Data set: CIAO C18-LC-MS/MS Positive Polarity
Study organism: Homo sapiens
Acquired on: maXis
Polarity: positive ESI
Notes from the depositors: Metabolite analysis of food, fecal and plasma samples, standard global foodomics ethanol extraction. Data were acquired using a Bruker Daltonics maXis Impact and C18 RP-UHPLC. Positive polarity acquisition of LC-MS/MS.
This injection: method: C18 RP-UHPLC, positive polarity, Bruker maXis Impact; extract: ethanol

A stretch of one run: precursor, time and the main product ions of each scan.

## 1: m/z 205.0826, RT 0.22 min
Dominant (>50%): 130.1208 | Minor (5-20%): 84.0792 112.1110 122.9236 | Trace (<5%): 114.0651 131.1245

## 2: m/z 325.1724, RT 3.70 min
Dominant (>50%): 164.0694 | Major (20-50%): 136.0747 | Minor (5-20%): 124.0746 126.0915 137.0763 165.0729 182.0802 323.1469

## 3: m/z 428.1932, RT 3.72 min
Dominant (>50%): 304.1174 | Major (20-50%): 305.1202 | Minor (5-20%): 141.0664 196.0640 209.0790 211.0913 223.0931 225.1157 229.0388 244.0846 253.1031 267.1169 328.1108 | Trace (<5%): 179.0350 230.0811 241.0648 246.0978 267.0523

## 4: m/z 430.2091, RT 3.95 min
Dominant (>50%): 305.1237 | Major (20-50%): 270.0871 | Minor (5-20%): 159.0631 185.0690 209.0764 216.1224 227.0818 245.0917 262.1169 287.1139 288.0976 306.1274

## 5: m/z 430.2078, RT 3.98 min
Dominant (>50%): 305.1236 | Minor (5-20%): 227.0796 245.0927 262.1202 270.0857 287.1120 288.0984 306.1290 | Trace (<5%): 159.0662 216.1227 244.1060

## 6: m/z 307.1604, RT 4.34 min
Dominant (>50%): 156.0757 | Major (20-50%): 108.0434 156.0098 | Minor (5-20%): 92.0483 141.0530 154.0601 155.0681 173.0575 218.0204 230.0802 245.1009

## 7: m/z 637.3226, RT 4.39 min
Dominant (>50%): 344.1709 | Major (20-50%): 343.1654 637.3215 | Minor (5-20%): 209.0746 329.1544 333.0644 345.1745 469.2549 470.2591 512.2426 | Trace (<5%): 123.0411 325.1569 633.8403

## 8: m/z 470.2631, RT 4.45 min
Dominant (>50%): 345.1800 | Major (20-50%): 470.2628 | Minor (5-20%): 110.0695 126.0896 156.0748 166.0852 180.1019 209.0789 267.1197 301.1512 344.1729 346.1839 | Trace (<5%): 181.0802 182.0908

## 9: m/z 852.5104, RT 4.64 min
Dominant (>50%): 852.5112 | Trace (<5%): 101.0579 139.0047 197.0762 255.1173 267.1169 271.1145 369.1866 430.3367 431.3467 448.3409 455.2252 459.2184 461.2340 471.2173 473.2381 477.2296 489.2384

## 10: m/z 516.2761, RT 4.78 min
Dominant (>50%): 516.2745 | Major (20-50%): 396.3248 | Minor (5-20%): 123.0402 123.0784 137.0568 181.0849 208.0984 209.0762 223.0943 253.1416 255.1191 267.1186 271.1133 397.3283 | Trace (<5%): 180.0994 197.0788 265.1357 269.1377

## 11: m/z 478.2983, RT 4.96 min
Dominant (>50%): 380.3311 | Major (20-50%): 381.3336 398.3415 478.2979 | Minor (5-20%): 399.3447 | Trace (<5%): 382.3370

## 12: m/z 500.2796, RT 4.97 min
Dominant (>50%): 380.3311 500.2789 | Major (20-50%): 381.3334 | Minor (5-20%): 123.0404 137.0555 181.0843 253.1371 267.1190 295.1458 382.3370 | Trace (<5%): 197.0789 209.0763 221.1124 223.0957 255.1223

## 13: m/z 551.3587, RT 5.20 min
Dominant (>50%): 300.1821 301.1892 426.2750 551.3596 | Major (20-50%): 299.1749 427.2775 | Minor (5-20%): 123.0403 123.0791 197.0784 209.0790 302.1933 424.2566 425.2685 549.3416 | Trace (<5%): 157.0143 181.0819 311.1457 323.1414

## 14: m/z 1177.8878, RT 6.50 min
Dominant (>50%): 357.2782 | Major (20-50%): 358.2819 | Minor (5-20%): 375.2882 785.5935 786.5977

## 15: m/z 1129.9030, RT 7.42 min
Dominant (>50%): 359.2940 | Major (20-50%): 360.2972 | Minor (5-20%): 195.1387 323.2741 341.2829 | Trace (<5%): 149.1317 223.1671

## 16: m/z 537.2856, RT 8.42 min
Dominant (>50%): 537.2856 | Major (20-50%): 509.2905 | Minor (5-20%): 437.2699 510.2950 522.2625 | Trace (<5%): 123.0407 123.0792 181.0824 237.1080 295.1145 422.2473 435.2525 436.2621 438.2716 449.2359 465.3009 508.2465 511.2978

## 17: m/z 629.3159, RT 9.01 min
Dominant (>50%): 123.0402 181.0817 209.0774 255.1202 329.1569 | Major (20-50%): 137.0570 193.0823 195.0968 211.0962 237.1087 253.1400 267.1187 311.1464 313.1641 323.1452 325.1605 341.1597 627.3390

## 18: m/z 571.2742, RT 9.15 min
Dominant (>50%): 123.0401 137.0555 181.0827 197.0776 329.1541 | Major (20-50%): 113.0571 123.0797 195.0990 207.0984 209.0783 223.0925 237.1091 253.1021 255.1181 267.1163 295.1490 309.1666 313.1624

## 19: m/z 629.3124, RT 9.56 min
Dominant (>50%): 123.0408 137.0558 181.0837 209.0790 255.1214 329.1561 | Major (20-50%): 163.0730 179.1045 183.0610 197.0764 223.0942 237.1092 295.1534 311.1448 313.1599 327.1429 341.1562 627.3356

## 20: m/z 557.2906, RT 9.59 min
Dominant (>50%): 123.0400 181.0827 195.0992 | Major (20-50%): 121.0616 123.0793 137.0560 177.0879 183.0631 197.0766 209.0790 235.1296 237.1094 253.1409 255.1179 295.1511 311.1473 313.1608 329.1569

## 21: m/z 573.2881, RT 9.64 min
Dominant (>50%): 123.0417 181.0835 209.0775 255.1182 329.1568 | Major (20-50%): 123.0798 137.0573 139.0733 179.1050 183.0616 193.0827 195.1004 197.0778 237.1091 253.1038 313.1613 571.4268 571.4706

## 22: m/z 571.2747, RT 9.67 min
Dominant (>50%): 123.0399 181.0833 195.0984 209.0775 255.1176 329.1572 | Major (20-50%): 137.0549 137.0943 179.1049 183.0615 197.0769 221.1133 223.0937 237.1099 253.1023 311.1440 313.1611 325.1614

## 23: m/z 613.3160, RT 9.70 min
Dominant (>50%): 123.0406 137.0572 181.0824 209.0770 255.1190 313.1623 329.1557 | Major (20-50%): 183.0604 197.0788 223.0930 237.1090 253.1042 267.1177 309.1292 311.1458 323.1500 325.1609 341.1591

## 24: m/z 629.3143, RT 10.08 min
Dominant (>50%): 123.0406 123.0783 137.0567 181.0821 195.1006 197.0778 209.0770 255.1210 329.1575 | Major (20-50%): 183.0628 193.0838 237.1100 253.1013 295.1497 313.1626 323.1458 325.1617 341.1577

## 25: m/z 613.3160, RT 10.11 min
Dominant (>50%): 123.0399 123.0794 181.0828 195.0993 197.0784 209.0766 237.1084 255.1188 329.1565 | Major (20-50%): 137.0560 221.1153 223.0933 295.1469 311.1456 313.1607 323.1471 325.1623 341.1576

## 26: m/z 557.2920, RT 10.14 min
Dominant (>50%): 123.0400 137.0572 181.0835 195.0989 197.0771 237.1080 313.1637 | Major (20-50%): 97.0631 123.0793 177.0883 183.0602 209.0781 223.0905 235.1290 251.1264 255.1201 295.1494 555.2816

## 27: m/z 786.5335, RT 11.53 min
Dominant (>50%): 124.0856 | Major (20-50%): 495.2676 551.3291 607.3931 663.4529 | Minor (5-20%): 123.0412 125.0900 496.2711 552.3299 608.3934 664.4568 | Trace (<5%): 137.0573 209.0766 255.1161

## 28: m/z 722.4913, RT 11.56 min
Dominant (>50%): 495.2669 551.3286 607.3904 663.4539 | Major (20-50%): 496.2693 552.3329 608.3956 664.4569 | Minor (5-20%): 439.2028 440.2082 553.3332 609.3990 685.4343 | Trace (<5%): 123.0787 497.2711 665.4599 686.4399

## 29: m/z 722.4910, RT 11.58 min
Dominant (>50%): 495.2666 551.3284 607.3905 663.4533 | Major (20-50%): 496.2701 552.3322 608.3950 664.4560 | Minor (5-20%): 123.0792 439.2047 497.2719 553.3364 609.3972 665.4653 685.4352 | Trace (<5%): 440.2080 686.4357

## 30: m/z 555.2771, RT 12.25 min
Dominant (>50%): 123.0407 181.0836 | Major (20-50%): 137.0566 177.0869 179.0682 193.0823 195.0977 197.0784 209.0761 223.0927 235.1300 237.1088 251.1246 255.1181 295.1498 311.1449 313.1620 329.1560

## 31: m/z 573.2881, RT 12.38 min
Dominant (>50%): 123.0401 181.0824 197.0772 255.1176 329.1572 | Major (20-50%): 137.0557 183.0618 193.0829 195.0969 209.0782 211.0925 221.1126 295.1497 311.1457 313.1594 571.2744 571.3063 573.2913

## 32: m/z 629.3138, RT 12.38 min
Dominant (>50%): 329.1563 | Major (20-50%): 123.0407 137.0558 181.0819 195.0991 197.0769 209.0778 255.1193 313.1634 323.1470 325.1613 341.1552 | Minor (5-20%): 183.0609 267.1194 295.1493 327.1409 343.1741 629.3143

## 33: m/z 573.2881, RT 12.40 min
Dominant (>50%): 123.0406 255.1200 329.1570 | Major (20-50%): 137.0561 179.1045 181.0823 193.0824 195.0980 197.0781 209.0791 211.0932 267.1180 311.1445 313.1595 330.1585 573.2913 | Minor (5-20%): 237.1098 571.3032

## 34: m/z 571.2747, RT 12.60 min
Dominant (>50%): 123.0405 181.0819 197.0758 209.0784 255.1210 329.1559 | Major (20-50%): 137.0565 183.0598 193.0810 195.0987 237.1083 253.1042 267.1204 293.1398 295.1526 313.1603 325.1629 569.2941

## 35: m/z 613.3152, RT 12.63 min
Dominant (>50%): 123.0404 137.0557 181.0828 197.0773 209.0765 237.1102 255.1195 311.1455 313.1620 329.1556 | Major (20-50%): 179.0666 193.0822 195.0985 223.0944 235.1294 295.1516 309.1309 341.1564

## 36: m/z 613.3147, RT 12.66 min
Dominant (>50%): 123.0403 181.0824 209.0764 329.1578 | Major (20-50%): 137.0560 193.0822 195.0977 197.0775 237.1097 251.1235 253.1043 255.1196 295.1497 313.1627 325.1629 341.1577 611.2980 613.3171

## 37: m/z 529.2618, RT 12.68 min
Dominant (>50%): 123.0404 181.0822 209.0763 255.1194 267.1204 | Major (20-50%): 137.0540 165.0499 183.0631 193.0806 195.1001 197.0784 223.0915 251.0885 281.1358 325.1595 329.1561 527.2777 529.2627

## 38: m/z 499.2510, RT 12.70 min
Dominant (>50%): 123.0412 137.0553 181.0820 195.0993 209.0756 237.1087 255.1188 | Major (20-50%): 179.1036 183.0607 193.0824 197.0763 223.0946 251.1241 267.1199 295.1500 309.1681 497.2710 499.2536

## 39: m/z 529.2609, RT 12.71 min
Dominant (>50%): 123.0399 137.0565 181.0824 197.0765 209.0773 255.1204 | Major (20-50%): 121.0609 179.0667 183.0623 193.0841 195.0987 211.0912 223.0935 237.1098 267.1202 269.1344 329.1565 529.2645

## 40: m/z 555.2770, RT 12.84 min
Dominant (>50%): 123.0404 181.0824 | Major (20-50%): 137.0557 193.0825 195.0984 197.0775 209.0768 235.1293 237.1085 251.1261 255.1213 267.1205 295.1483 311.1481 313.1604 329.1588 555.2781 | Minor (5-20%): 253.1015

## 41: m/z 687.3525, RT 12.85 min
Dominant (>50%): 255.1199 329.1570 | Major (20-50%): 123.0402 137.0567 181.0826 183.0619 195.0988 197.0774 209.0788 237.1081 313.1634 325.1605 341.1569 369.1879 381.1864 385.1844 387.2021 685.4366

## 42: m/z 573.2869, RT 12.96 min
Dominant (>50%): 123.0399 181.0831 197.0769 255.1211 329.1552 | Major (20-50%): 137.0556 195.0979 209.0770 223.0921 237.1071 253.1030 253.1400 267.1197 293.1339 295.1512 311.1471 313.1595 573.2906

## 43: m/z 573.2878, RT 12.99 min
Dominant (>50%): 123.0399 137.0560 181.0830 195.0980 197.0780 209.0777 255.1195 313.1613 329.1569 | Major (20-50%): 183.0604 211.0935 237.1101 253.1046 265.1051 269.1334 311.1447 325.1596 571.3064

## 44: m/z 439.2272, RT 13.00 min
Dominant (>50%): 123.0404 209.0767 | Major (20-50%): 163.0723 177.0888 179.0682 181.0828 193.0827 195.0981 197.0759 221.1162 223.0940 237.1076 251.1253 255.1185 277.1400 437.2198 439.2274 | Minor (5-20%): 179.1039

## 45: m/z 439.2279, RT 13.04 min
Dominant (>50%): 123.0405 193.0825 209.0785 | Major (20-50%): 137.0556 163.0711 177.0886 179.1033 181.0831 183.0602 197.0777 223.0913 235.1288 237.1090 251.1238 255.1195 267.1203 437.2168 439.2271

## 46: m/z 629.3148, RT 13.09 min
Dominant (>50%): 123.0395 137.0567 181.0820 209.0787 255.1203 329.1565 | Major (20-50%): 183.0613 195.0986 197.0779 211.0943 237.1091 295.1521 311.1458 313.1589 323.1451 325.1620 341.1561 369.1875
